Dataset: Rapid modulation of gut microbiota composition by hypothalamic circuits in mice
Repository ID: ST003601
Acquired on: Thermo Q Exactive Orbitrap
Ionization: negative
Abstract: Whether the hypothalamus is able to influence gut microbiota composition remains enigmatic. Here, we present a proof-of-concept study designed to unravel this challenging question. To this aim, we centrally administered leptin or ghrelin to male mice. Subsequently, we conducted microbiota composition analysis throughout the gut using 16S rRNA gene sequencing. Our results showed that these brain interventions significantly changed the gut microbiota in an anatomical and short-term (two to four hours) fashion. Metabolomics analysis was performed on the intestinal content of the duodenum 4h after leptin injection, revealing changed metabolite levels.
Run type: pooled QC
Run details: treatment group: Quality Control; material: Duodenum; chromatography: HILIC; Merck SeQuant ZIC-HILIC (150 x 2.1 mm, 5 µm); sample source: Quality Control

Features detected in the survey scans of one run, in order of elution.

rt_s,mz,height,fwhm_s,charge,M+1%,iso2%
719,193.0361,2.6e5,26,-,-,-
719,267.0208,2.0e5,10,-,-,-
719,164.0399,1.6e5,10,-,-,-
719,182.9973,1.3e5,29,-,-,-
719,183.0051,3.4e4,16,-,-,-
723,199.0344,7.0e5,13,-,-,-
723,216.0242,4.0e5,10,-,-,-
723,113.0370,3.5e5,13,-,-,-
723,114.0209,1.6e5,13,-,-,-
723,217.0836,8.6e4,19,-,-,-
723,146.9396,7.8e4,19,-,-,-
723,124.0086,7.3e4,48,-,-,-
723,77.0288,5.6e4,13,-,-,-
723,116.0729,4.8e4,110,-,-,-
723,121.0056,4.1e4,119,-,-,-
723,205.0360,3.9e4,13,-,-,-
726,149.0465,5.6e5,13,-,-,-
726,131.0363,2.5e5,23,-,-,-
726,212.0419,2.4e5,10,-,-,-
726,238.9944,1.7e5,16,-,-,-
726,173.0101,1.2e5,23,-,-,-
726,154.9999,8.3e4,13,-,-,-
726,182.9799,8.0e4,71,-,-,-
726,113.0257,7.9e4,74,-,-,-
726,126.9063,4.9e4,84,-,-,-
726,347.0593,4.8e4,23,-,-,-
726,78.9588,2.4e4,19,-,-,-
729,90.9802,3.0e5,16,-,-,-
729,222.0000,2.4e5,16,-,-,-
729,200.0185,2.3e5,16,-,-,-
729,66.0097,1.4e5,94,-,-,-
729,217.0081,1.1e5,16,-,-,-
729,239.0777,6.3e4,35,-,-,-
729,205.0288,5.2e4,16,-,-,-
729,148.9713,4.5e4,39,-,-,-
729,114.0573,4.3e4,48,-,-,-
729,110.0261,4.0e4,19,-,-,-
729,306.9814,3.9e4,29,-,-,-
729,137.1058,3.0e4,26,-,-,-
732,289.9867,9.8e4,13,-,-,-
732,235.9264,9.1e4,23,-,-,-
732,144.9246,8.3e4,39,-,-,-
732,82.9546,6.8e4,81,-,-,-
732,347.1576,4.9e4,13,-,-,-
732,154.9486,3.9e4,26,-,-,-
732,146.9245,2.8e4,26,-,-,-
732,158.0469,2.6e4,26,-,-,-
736,219.0991,3.8e5,13,-,-,-
736,172.9588,3.1e5,42,-,-,-
736,174.0029,2.0e5,29,-,-,-
736,142.9829,1.4e5,45,-,-,-
736,96.0099,7.0e4,84,-,-,-
736,211.9142,4.6e4,29,-,-,-
736,264.9343,3.9e4,26,-,-,-
736,213.9113,3.4e4,26,-,-,-
736,154.0158,3.0e4,23,-,-,-
736,183.0559,2.6e4,52,-,-,-
739,359.1687,6.5e5,10,-,-,-
739,218.9639,4.0e5,39,-,-,-
739,316.9482,1.8e5,26,-,-,-
739,146.0293,1.2e5,106,-,-,-
739,210.9841,9.5e4,55,-,-,-
739,262.9895,9.2e4,29,-,-,-
739,135.9722,7.0e4,90,-,-,-
739,229.0114,6.7e4,19,-,-,-
739,514.2835,4.4e4,52,-,-,-
739,164.0477,3.3e4,23,-,-,-
739,115.0161,3.1e4,16,-,-,-
739,155.0474,2.9e4,65,-,-,-
739,167.9328,2.7e4,23,-,-,-
739,328.9631,2.6e4,16,-,-,-
742,242.0520,5.2e5,13,-,-,-
742,68.9958,3.9e5,35,-,-,-
742,317.1468,1.9e5,10,-,-,-
742,229.0046,7.6e4,42,-,-,-
742,88.0412,5.9e4,93,-,-,-
742,84.0097,5.7e4,90,-,-,-
742,143.0361,5.7e4,158,-,-,-
742,258.9155,5.7e4,58,-,-,-
742,269.0879,5.5e4,16,-,-,-
742,333.9383,4.6e4,26,-,-,-
742,403.3067,4.0e4,45,-,-,-
742,156.0677,3.6e4,49,-,-,-
742,313.0986,3.5e4,39,-,-,-
742,304.2362,3.1e4,35,-,-,-
742,182.9228,2.8e4,55,-,-,-
745,208.9352,1.7e5,32,-,-,-
745,102.9578,1.5e5,23,-,-,-
745,435.1194,1.0e5,16,-,-,-
745,232.9252,5.7e4,32,-,-,-
745,347.0402,5.5e4,19,-,-,-
745,236.9536,5.5e4,42,-,-,-
745,325.2387,4.6e4,58,-,-,-
745,121.9453,4.6e4,26,-,-,-
745,126.0210,4.5e4,58,-,-,-
745,187.0090,2.8e4,19,-,-,-
748,235.9539,5.9e5,26,-,-,-
748,140.9874,4.3e5,97,-,-,-
748,230.0342,4.1e5,16,-,-,-
748,197.9639,1.0e5,32,-,-,-
748,210.9322,8.6e4,32,-,-,-
748,243.0603,7.7e4,16,-,-,-
748,188.9825,7.4e4,61,-,-,-
748,144.9930,5.8e4,39,-,-,-
748,326.9035,5.5e4,19,-,-,-
748,219.9635,4.8e4,29,-,-,-
748,88.0045,4.2e4,39,-,-,-
748,238.9320,3.9e4,23,-,-,-
748,296.9407,3.7e4,19,-,-,-
748,286.9507,3.7e4,45,-,-,-
748,280.0284,3.2e4,26,-,-,-
748,138.0322,3.0e4,13,-,-,-
748,196.9475,2.1e4,16,-,-,-
752,182.9829,1.4e5,93,-,-,-
752,94.0122,5.7e4,135,-,-,-
752,185.0131,5.7e4,45,-,-,-
752,168.9821,3.6e4,42,-,-,-
755,549.1661,3.1e5,16,-,-,-
755,300.0491,1.9e5,16,-,-,-
755,331.1265,6.5e4,13,-,-,-
755,401.2913,4.3e4,113,-,-,-
755,162.9835,3.6e4,84,-,-,-
755,172.0990,2.7e4,19,-,-,-
755,311.2231,2.6e4,71,-,-,-
758,229.0126,3.6e4,26,-,-,-
758,136.0527,2.8e4,58,-,-,-
758,208.0833,2.3e4,23,-,-,-
761,203.0681,1.2e5,29,-,-,-
761,303.1307,8.7e4,16,-,-,-
761,91.0158,7.0e4,16,-,-,-
761,134.0009,4.9e4,190,-,-,-
761,255.0098,4.8e4,49,-,-,-
761,310.9321,3.9e4,29,-,-,-
761,248.0779,3.1e4,84,-,-,-
765,246.1096,3.1e5,19,-,-,-
765,350.0237,2.0e5,13,-,-,-
765,451.2679,1.8e5,23,-,-,-
765,299.0262,1.7e5,13,-,-,-
765,78.9582,1.1e5,16,-,-,-
765,139.0049,5.0e4,42,-,-,-
765,156.0064,4.1e4,81,-,-,-
765,173.0576,4.1e4,116,-,-,-
765,132.0679,3.3e4,42,-,-,-
765,124.0164,3.2e4,49,-,-,-
768,68.9958,3.7e5,32,-,-,-
768,232.0940,3.0e5,13,-,-,-
768,242.0520,2.9e5,10,-,-,-
768,83.0256,1.5e5,29,-,-,-
768,182.9980,1.2e5,68,-,-,-
768,276.1201,1.2e5,20,-,-,-
768,90.9956,1.1e5,52,-,-,-
768,271.2274,3.5e4,58,-,-,-
768,98.0254,3.4e4,22,-,-,-
768,141.0207,3.1e4,42,-,-,-
771,566.1574,1.9e5,13,-,-,-
771,191.0205,4.4e4,45,-,-,-
774,549.1659,5.3e5,13,1,20,-
774,617.1559,8.5e4,20,-,-,-
774,118.0241,4.2e4,90,-,-,-
778,175.0733,3.3e5,16,-,-,-
778,115.0050,3.0e5,90,-,-,-
778,90.9887,1.1e5,19,-,-,-
778,301.1306,9.5e4,13,-,-,-
778,295.2278,4.7e4,132,-,-,-
778,176.9368,3.6e4,26,-,-,-
778,183.0051,3.4e4,97,-,-,-
778,173.0829,2.9e4,26,-,-,-
781,205.0835,6.1e5,22,-,-,-
781,164.9580,5.3e5,32,-,-,-
781,216.0993,4.2e5,13,-,-,-
781,194.9471,1.7e5,26,-,-,-
781,216.9289,1.3e5,26,-,-,-
781,174.9478,8.4e4,29,-,-,-
781,284.9158,7.6e4,22,-,-,-
781,249.9422,6.2e4,45,-,-,-
781,267.9525,5.5e4,52,-,-,-
781,333.1419,4.6e4,26,-,-,-
781,62.9853,3.8e4,32,-,-,-
781,249.9222,3.5e4,29,-,-,-
784,132.8691,5.2e5,42,-,-,-
784,248.9221,3.8e5,32,-,-,-
784,131.0474,3.3e5,13,-,-,-
784,142.9762,3.0e5,32,-,-,-
784,232.9317,2.0e5,45,1,19,-
784,235.9264,1.9e5,13,-,-,-
784,276.1201,1.6e5,13,-,-,-
784,229.9375,1.5e5,49,-,-,-
784,203.9373,7.8e4,68,-,-,-
784,233.9305,7.1e4,36,-,-,-
784,371.2667,6.5e4,51,-,-,-
784,306.1308,5.8e4,23,-,-,-
784,339.1165,5.8e4,22,-,-,-
784,400.2791,5.2e4,116,-,-,-
784,300.9320,4.9e4,26,-,-,-
784,245.9474,4.8e4,26,-,-,-
784,249.9350,4.7e4,26,-,-,-
784,103.0048,4.7e4,29,-,-,-
784,437.2519,4.2e4,19,-,-,-
784,259.0219,4.1e4,13,-,-,-
784,301.9063,3.4e4,19,-,-,-
784,138.8614,3.3e4,22,-,-,-
784,252.9245,3.2e4,22,-,-,-
784,283.2646,3.2e4,23,-,-,-
784,244.9858,2.6e4,42,-,-,-
784,332.8692,2.5e4,16,-,-,-
787,175.0257,2.4e5,36,-,-,-
787,187.9426,2.2e5,45,-,-,-
787,233.0783,1.8e5,13,-,-,-
787,232.9445,1.7e5,32,-,-,-
787,136.8644,1.6e5,36,-,-,-
787,254.9266,6.2e4,26,-,-,-
787,107.9951,5.6e4,74,-,-,-
787,148.9712,4.8e4,26,-,-,-
787,172.0989,3.1e4,23,-,-,-
787,196.9475,2.8e4,19,-,-,-
790,91.0277,4.2e5,23,-,-,-
790,159.9663,1.5e5,32,-,-,-
790,217.9923,1.4e5,29,-,-,-
790,268.0783,1.1e5,16,-,-,-
790,254.0154,1.1e5,61,-,-,-
790,229.0055,8.4e4,65,-,-,-
790,121.9453,5.7e4,29,-,-,-
790,78.9591,4.8e4,67,-,-,-
790,236.0052,3.7e4,71,-,-,-
790,326.9035,3.6e4,19,-,-,-
790,186.9347,3.3e4,32,-,-,-
790,265.9505,3.1e4,23,-,-,-
790,183.0558,2.9e4,13,-,-,-
794,68.9957,3.4e5,16,-,-,-
794,246.1096,2.9e5,13,-,-,-
794,202.0842,1.4e5,13,-,-,-
794,154.9294,9.2e4,26,-,-,-
794,159.9731,7.4e4,35,-,-,-
794,260.0887,4.3e4,32,-,-,-
794,450.2862,3.8e4,51,-,-,-
794,196.8951,3.3e4,26,-,-,-
797,267.1460,5.5e5,13,-,-,-
797,129.9770,3.8e5,36,-,-,-
797,86.0001,3.6e5,97,-,-,-
797,330.1420,2.0e5,13,-,-,-
797,181.9482,1.7e5,29,-,-,-
797,157.9773,1.5e5,23,-,-,-
797,116.9299,1.4e5,52,-,-,-
797,169.0516,1.3e5,84,-,-,-
797,119.9483,1.3e5,23,-,-,-
797,157.0128,1.3e5,29,-,-,-
797,182.9977,1.2e5,29,-,-,-
797,148.0450,1.1e5,35,-,-,-
797,130.9585,9.9e4,23,-,-,-
797,258.9156,7.3e4,19,-,-,-
797,162.8403,7.2e4,32,-,-,-
797,63.9925,6.4e4,58,-,-,-
797,236.9535,5.2e4,16,-,-,-
797,226.9968,4.5e4,68,-,-,-
800,229.0058,8.4e4,29,-,-,-
800,317.1103,8.1e4,13,-,-,-
800,133.0208,8.1e4,58,-,-,-
800,165.0568,2.2e4,39,-,-,-
803,438.0761,9.3e4,22,-,-,-
803,310.9319,7.4e4,29,-,-,-
803,133.0102,7.3e4,19,-,-,-
803,158.0470,2.7e4,29,-,-,-
803,182.9232,2.1e4,26,-,-,-
807,370.0889,3.8e5,19,1,8,-
807,333.0595,1.6e5,22,-,-,-
807,354.0727,1.5e5,19,-,-,-
807,91.0320,3.5e4,26,-,-,-
810,273.0201,5.9e5,19,-,-,-
810,90.9811,4.0e5,90,-,-,-
810,292.0721,1.9e5,16,-,-,-
810,317.0104,1.4e5,13,-,-,-
810,75.5269,1.4e5,13,-,-,-
810,255.0101,1.1e5,22,-,-,-
810,294.0694,8.2e4,13,-,-,-
810,576.1942,4.7e4,13,-,-,-
810,346.1272,4.2e4,16,-,-,-
810,174.1000,2.9e4,29,-,-,-
813,386.0335,3.6e5,13,-,-,-
813,319.0912,2.7e5,19,-,-,-
813,627.1931,9.7e4,13,-,-,-
816,161.0579,5.1e5,13,-,-,-
816,453.3049,5.5e4,32,-,-,-
816,312.9291,4.5e4,29,-,-,-
819,262.1044,1.1e5,13,-,-,-
819,92.0107,1.0e5,145,-,-,-
819,303.1310,7.1e4,13,-,-,-
819,249.9422,5.1e4,19,-,-,-
819,319.1263,5.1e4,16,-,-,-
822,606.0739,3.8e5,16,1,17,-
822,273.1202,3.1e5,13,-,-,-
822,84.9437,4.1e4,80,-,-,-
822,454.3041,3.8e4,16,-,-,-
826,91.0001,5.2e5,74,-,-,-
826,248.9219,3.6e5,54,-,-,-
826,259.1045,2.4e5,13,-,-,-
826,175.0257,2.0e5,58,-,-,-
826,157.9772,1.4e5,61,-,-,-
826,159.9663,7.1e4,54,-,-,-
826,140.0365,6.1e4,64,-,-,-
826,327.0946,4.0e4,90,-,-,-
826,304.2362,3.8e4,64,-,-,-
826,84.9913,3.4e4,16,-,-,-
826,188.9339,3.1e4,32,-,-,-
826,134.0507,2.9e4,55,-,-,-
829,91.0283,3.7e5,19,-,-,-
829,90.9819,3.2e5,32,-,-,-
829,164.9580,2.2e5,58,-,-,-
829,172.9588,1.4e5,58,-,-,-
829,217.9923,1.1e5,54,-,-,-
829,322.0448,7.2e4,23,-,-,-
829,137.0368,6.8e4,68,-,-,-
829,540.0527,6.5e4,23,-,-,-
829,233.9304,4.9e4,58,-,-,-
829,435.2362,4.8e4,13,-,-,-
829,82.9546,3.7e4,48,-,-,-
829,119.0555,3.2e4,19,-,-,-
829,181.0728,2.3e4,23,-,-,-
832,157.0129,1.7e5,55,-,-,-
832,63.9926,8.0e4,55,-,-,-
835,232.0941,3.4e5,16,-,-,-
835,188.0685,1.2e5,13,-,-,-
835,114.9911,5.7e4,293,-,-,-
835,125.0006,4.1e4,29,-,-,-
835,90.9114,3.8e4,81,-,-,-
835,156.0064,3.5e4,13,-,-,-
835,165.0316,2.0e4,29,-,-,-
839,86.0001,3.3e5,64,-,-,-
839,292.1147,1.2e5,19,-,-,-
839,376.1475,1.0e5,10,-,-,-
839,82.9466,4.7e4,132,-,-,-
839,325.2386,4.2e4,112,-,-,-
839,115.0161,3.3e4,32,-,-,-
839,138.8614,3.0e4,26,-,-,-
842,119.9482,2.7e5,48,-,-,-
842,208.9351,1.7e5,51,-,-,-
842,91.0154,1.6e5,19,-,-,-
842,116.9085,3.4e4,32,-,-,-
845,182.9823,1.2e5,42,-,-,-
845,181.9481,1.1e5,55,-,-,-
845,245.0890,9.1e4,19,-,-,-
845,254.0154,8.7e4,51,-,-,-
845,357.2506,6.8e4,19,-,-,-
845,170.9453,3.7e4,48,-,-,-
845,265.9503,3.4e4,45,-,-,-
845,174.9477,3.0e4,26,-,-,-
848,197.9638,1.1e5,51,-,-,-
848,91.0222,9.0e4,64,-,-,-
848,178.9782,6.5e4,64,-,-,-
848,237.9504,6.5e4,48,-,-,-
848,154.9294,5.4e4,55,-,-,-
848,349.1362,4.8e4,16,-,-,-
848,114.0208,4.8e4,61,-,-,-
848,141.0319,4.1e4,96,-,-,-
848,90.9749,3.7e4,48,-,-,-
848,73.9707,3.5e4,199,-,-,-
848,666.1639,2.9e4,48,-,-,-
851,218.0787,1.9e5,13,-,-,-
851,102.0206,1.9e5,68,-,-,-
851,96.0100,7.7e4,154,-,-,-
851,94.9725,5.5e4,48,-,-,-
851,194.9249,5.1e4,161,-,-,-
855,68.9958,3.7e5,58,-,-,-
855,180.9739,2.1e5,61,-,-,-
855,218.9642,1.6e5,61,-,-,-
855,119.0362,8.3e4,145,-,-,-
855,154.9993,5.3e4,16,-,-,-
855,126.0210,4.9e4,83,-,-,-
855,185.8666,4.8e4,38,-,-,-
855,185.0574,4.4e4,96,-,-,-
855,224.0417,4.3e4,51,-,-,-
855,162.9835,4.3e4,64,-,-,-
855,160.0626,4.1e4,138,-,-,-
855,156.0676,3.9e4,74,-,-,-
855,262.9896,3.8e4,19,-,-,-
855,153.0316,3.5e4,35,-,-,-
855,213.1250,3.4e4,71,-,-,-
858,235.9538,6.2e5,51,-,-,-
858,129.9770,5.7e5,58,-,-,-
858,182.9863,3.0e5,54,-,-,-
858,90.9963,1.6e5,26,-,-,-
858,112.9386,1.6e5,13,-,-,-
858,102.9577,1.6e5,58,-,-,-
858,174.0029,1.3e5,55,-,-,-
858,203.9373,1.1e5,61,-,-,-
858,121.9453,8.4e4,55,-,-,-
858,140.0131,6.8e4,77,-,-,-
858,207.9192,6.2e4,51,-,-,-
858,104.9551,5.7e4,48,-,-,-
858,148.9712,5.4e4,45,-,-,-
858,118.9053,4.6e4,55,-,-,-
858,162.9411,4.6e4,48,-,-,-
858,241.8990,3.4e4,32,-,-,-
858,69.0094,3.3e4,51,-,-,-
858,238.9318,3.0e4,32,-,-,-
861,130.9585,9.9e4,22,-,-,-
861,236.9535,8.6e4,45,-,-,-
861,135.9722,6.5e4,64,-,-,-
861,139.0049,4.7e4,39,-,-,-
861,126.9063,4.5e4,45,-,-,-
861,286.9506,4.2e4,42,-,-,-
